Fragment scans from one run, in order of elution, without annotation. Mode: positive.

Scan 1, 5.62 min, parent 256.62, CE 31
<peak_mz>88.10 102.17 256.29 116.12 239.21 238.22 242.14 225.15 144.17 158.23 172.23 130.13 200.23 186.23 214.21 224.18 83.13 210.19 100.12 229.21 95.04 212.99 97.18 93.23 228.20 103.18 111.18 187.26 159.22 194.10 149.17 135.11 81.17 215.29 226.97 107.17</peak_mz>
<rel>1000 863 843 437 379 288 203 201 200 194 191 191 164 157 135 125 92 92 83 74 72 72 69 64 60 59 59 58 56 55 54 53 51 50 47 47</rel>

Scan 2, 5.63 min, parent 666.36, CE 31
<peak_mz>649.20 288.98 648.46 432.91 360.99 431.31 505.12 288.37 216.72 577.18 360.03 504.49 503.75 432.18 576.57 575.90 635.56</peak_mz>
<rel>1000 864 375 370 354 258 205 202 158 126 82 66 62 60 57 50 34</rel>

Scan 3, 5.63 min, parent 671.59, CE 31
<peak_mz>652.56 638.38 416.37 639.42 434.51 400.25 599.46 621.23 671.62 667.74 653.24 290.95 367.28 364.02 607.07 640.69 624.58 654.79 602.75 644.26 289.12 600.54 442.41 353.46 548.37 617.34 625.71 655.43 541.10 656.34 373.19 498.30 628.78 634.39 596.26 469.73</peak_mz>
<rel>1000 738 737 724 579 563 492 420 389 363 345 323 320 316 315 304 302 301 291 285 282 272 269 268 258 237 236 221 216 198 192 187 172 167 167 153</rel>

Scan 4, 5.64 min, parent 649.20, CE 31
<peak_mz>647.57 321.37 617.52 604.73 615.56 631.61 588.27 627.99 385.29 638.97 589.36 618.37 629.23 510.37 629.93 620.68 373.38 586.83 394.29 365.27 630.83 573.72 603.49 514.78 423.40 570.29 546.24 616.58 601.86 613.07 633.59 645.15 560.11 293.33 624.03 553.98</peak_mz>
<rel>1000 169 155 152 123 121 115 89 88 81 80 74 72 69 68 67 65 65 54 53 53 52 51 51 48 48 47 44 43 42 42 42 42 39 39 38</rel>

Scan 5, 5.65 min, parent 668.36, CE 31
<peak_mz>650.10 288.96 289.90 505.86 433.93 649.41 432.95 577.86 360.92 361.98 216.75 288.33 504.52 431.30 432.24 576.96 217.82</peak_mz>
<rel>1000 394 302 264 194 181 177 155 148 143 100 58 49 47 34 32 31</rel>

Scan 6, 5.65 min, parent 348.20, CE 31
<peak_mz>331.04 329.48 223.02 315.06 291.27 299.20 303.02 297.24 277.04 319.21 321.16 263.12 343.19 265.22 317.24 201.05 328.66 271.26 327.33 316.13 249.14 202.50 215.28 204.22 237.40 247.18 279.24 293.38 187.21 119.19 289.25 287.19 305.27 273.10 179.12 123.08</peak_mz>
<rel>1000 233 120 119 115 113 108 104 99 86 85 79 73 70 70 70 63 61 58 55 47 44 44 41 41 40 40 40 39 38 37 36 34 33 33 32</rel>

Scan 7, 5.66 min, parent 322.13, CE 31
<peak_mz>305.31 287.33 221.21 269.27 207.14 235.26 161.17 223.22 177.23 167.13 135.17 149.18 191.13</peak_mz>
<rel>1000 150 121 98 63 48 45 39 38 36 36 34 31</rel>

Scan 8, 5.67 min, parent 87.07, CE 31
<peak_mz>55.07 69.08 57.06</peak_mz>
<rel>1000 584 74</rel>

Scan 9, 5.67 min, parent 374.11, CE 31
<peak_mz>341.22 345.05 355.17 356.01 313.08 347.15 356.82 357.42 285.43 267.84 342.43 305.45 315.10 343.38 317.34 323.03 303.32 346.51 327.18 359.03 329.19 287.45 374.34 301.21 281.46 313.99 289.22 331.47 223.10 185.21 276.78 241.30 358.05 319.22 328.33 332.52</peak_mz>
<rel>1000 321 311 292 254 244 198 179 165 156 148 137 136 131 112 112 108 107 94 93 92 86 84 83 83 80 79 78 77 76 75 73 72 70 70 69</rel>

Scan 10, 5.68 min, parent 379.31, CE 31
<peak_mz>361.21 288.93 360.38 145.02 216.25 346.38 347.41 362.29 343.22 333.21 290.00 217.08</peak_mz>
<rel>1000 244 201 160 129 110 100 84 66 56 50 34</rel>

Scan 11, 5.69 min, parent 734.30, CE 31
<peak_mz>701.55 715.52 343.13 716.56 714.65 702.52 689.73 427.42 670.47 659.34 697.72 345.27 688.52 700.53 677.46 672.78 673.78 604.72 690.50 347.42 658.41 344.10 678.47 713.58 471.16 377.39 661.54 439.24 453.38 462.42 602.84 393.44 451.27 674.48 409.07 589.34</peak_mz>
<rel>1000 981 779 649 640 575 538 534 448 442 426 369 348 334 322 315 309 286 278 275 263 252 248 242 239 236 234 226 225 218 207 197 191 191 184 178</rel>

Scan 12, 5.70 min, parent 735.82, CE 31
<peak_mz>702.64 703.47 717.57 718.58 716.37 704.60 343.24 720.99 479.08 345.30 688.47 473.22 662.71 689.68 690.77 353.47 674.96 647.26 663.53 660.26 346.25 658.98 472.05 442.27 661.16 463.35 735.73 676.91 701.69 673.82 670.35 675.70 692.50 707.35 467.57 506.98</peak_mz>
<rel>1000 958 942 472 403 384 381 351 339 318 307 275 265 261 251 242 241 236 235 227 226 223 223 208 205 203 200 195 192 165 159 156 155 151 150 147</rel>

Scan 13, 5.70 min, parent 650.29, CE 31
<peak_mz>617.43 631.48 632.56 369.18 304.31 616.58 305.27 630.54 618.46 303.16 633.69 319.25 602.98 517.31 590.82 607.19 605.57 576.55 342.57 447.26 586.95 519.48 601.51 523.05 604.43 335.25 619.47 549.48 620.84 459.24 613.06 477.31 614.49 356.37 537.33 562.33</peak_mz>
<rel>1000 889 772 687 476 435 396 354 349 299 259 225 217 188 180 166 165 163 156 148 148 144 143 143 136 133 131 126 123 122 121 117 116 113 110 109</rel>

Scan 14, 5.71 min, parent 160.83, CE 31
<peak_mz>129.04 143.11 128.19 142.06 118.07 119.10 133.02 117.08</peak_mz>
<rel>1000 122 102 54 38 38 34 32</rel>

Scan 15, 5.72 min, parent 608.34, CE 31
<peak_mz>591.22 590.42 559.32 588.82 575.47</peak_mz>
<rel>1000 198 143 46 38</rel>

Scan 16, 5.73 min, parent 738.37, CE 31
<peak_mz>288.89 721.09 432.99 360.99 505.07 576.93 648.87 720.38 504.19 432.03 360.10 575.96 216.78</peak_mz>
<rel>1000 820 452 306 265 237 184 127 124 99 76 47 33</rel>

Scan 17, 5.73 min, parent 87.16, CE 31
<peak_mz>55.17 69.12 57.22</peak_mz>
<rel>1000 831 48</rel>

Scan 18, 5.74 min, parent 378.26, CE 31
<peak_mz>347.45 360.78 346.48 345.26 331.29 359.36 334.53 361.49 362.56 351.18 357.00 317.16 291.23 329.50 175.05 335.29 363.95 237.21 348.54 293.04 275.09 307.08 308.16 303.89 349.23 243.17 333.30 137.06 207.15 231.25 378.34 319.20 213.22 223.06 133.05 294.13</peak_mz>
<rel>1000 814 759 725 691 667 434 354 351 229 206 205 200 194 191 184 175 174 173 171 166 158 144 139 137 136 133 126 123 120 112 110 109 105 101 100</rel>

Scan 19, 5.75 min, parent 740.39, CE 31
<peak_mz>721.10 288.94 432.87 722.14 504.99 360.93 648.94 577.17 720.21 289.97 576.55 504.16 434.11 506.09 578.11 650.04 360.25 431.35 288.12</peak_mz>
<rel>1000 523 352 264 250 217 129 122 107 81 75 73 62 53 48 40 36 33 33</rel>

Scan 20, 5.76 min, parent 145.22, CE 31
<peak_mz>85.09 127.06 86.11 103.18 99.12</peak_mz>
<rel>1000 507 67 42 41</rel>

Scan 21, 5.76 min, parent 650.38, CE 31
<peak_mz>617.57 631.58 618.51 616.95 632.59 603.45 504.86 581.15 619.33 589.61 547.53 491.70 630.81 588.68 633.63 561.42 620.84 578.67 577.66 599.03 583.01 513.32 329.59 624.37 293.43 575.54 614.32 586.54 606.26 650.33 590.68 567.58 393.39 576.82 621.50 531.75</peak_mz>
<rel>1000 617 462 438 345 295 256 225 221 204 193 178 173 139 134 129 122 122 119 114 114 103 102 101 98 98 94 91 91 90 88 87 86 85 84 81</rel>

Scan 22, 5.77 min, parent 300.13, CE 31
<peak_mz>283.05</peak_mz>
<rel>1000</rel>

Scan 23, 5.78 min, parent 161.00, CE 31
<peak_mz>128.98 143.02</peak_mz>
<rel>1000 49</rel>

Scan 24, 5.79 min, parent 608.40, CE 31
<peak_mz>591.27 590.55 559.45</peak_mz>
<rel>1000 345 118</rel>

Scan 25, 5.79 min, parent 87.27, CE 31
<peak_mz>55.08 69.07 57.16</peak_mz>
<rel>1000 698 99</rel>

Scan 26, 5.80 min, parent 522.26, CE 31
<peak_mz>505.06 289.06 504.43 522.63 503.40 489.35 360.78 288.35 433.16 460.92 284.92 216.14 216.88 491.38 490.44 461.85 476.77 477.54 502.76 177.07 485.38 479.43</peak_mz>
<rel>1000 398 333 214 203 196 141 117 91 78 74 73 71 61 53 47 43 37 33 32 31 31</rel>

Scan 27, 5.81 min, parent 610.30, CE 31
<peak_mz>592.27 591.38 355.01 593.28 560.44 356.13 267.06 590.63 281.06 577.31</peak_mz>
<rel>1000 362 342 321 55 54 53 52 46 39</rel>

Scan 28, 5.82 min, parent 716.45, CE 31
<peak_mz>575.44 683.14</peak_mz>
<rel>1000 66</rel>

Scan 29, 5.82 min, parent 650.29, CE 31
<peak_mz>617.05 631.78 619.43 295.29 589.18 633.41 632.59 630.66 573.12 371.31 410.51 576.85 616.22 395.21 617.82 618.53 519.25 620.51 574.11 650.25 408.66 491.33 607.59 606.44 603.72 605.50 393.26 367.31 537.31 373.14 394.32 584.25 590.39 369.15 411.29 621.32</peak_mz>
<rel>1000 894 862 840 664 646 555 532 436 411 410 408 398 368 347 336 310 307 292 290 286 269 250 249 246 224 215 204 181 179 174 164 162 162 161 155</rel>

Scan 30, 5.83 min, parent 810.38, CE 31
<peak_mz>288.89 792.86 432.93 504.97 360.99 793.48 577.05 432.05 649.21 504.02 648.43 721.26 720.58 360.27 576.39 751.32 552.36 430.87 553.51 503.16</peak_mz>
<rel>1000 525 456 414 381 311 213 160 146 113 102 84 79 77 75 68 57 53 45 42</rel>

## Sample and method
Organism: Rattus norvegicus
MS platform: Thermo Q Exactive Orbitrap
Method: positive mode, reversed phase C18-PFP
Material: brain tissue
Run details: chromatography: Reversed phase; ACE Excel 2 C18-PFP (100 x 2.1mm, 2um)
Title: Cocaine administration and withdrawal
Repository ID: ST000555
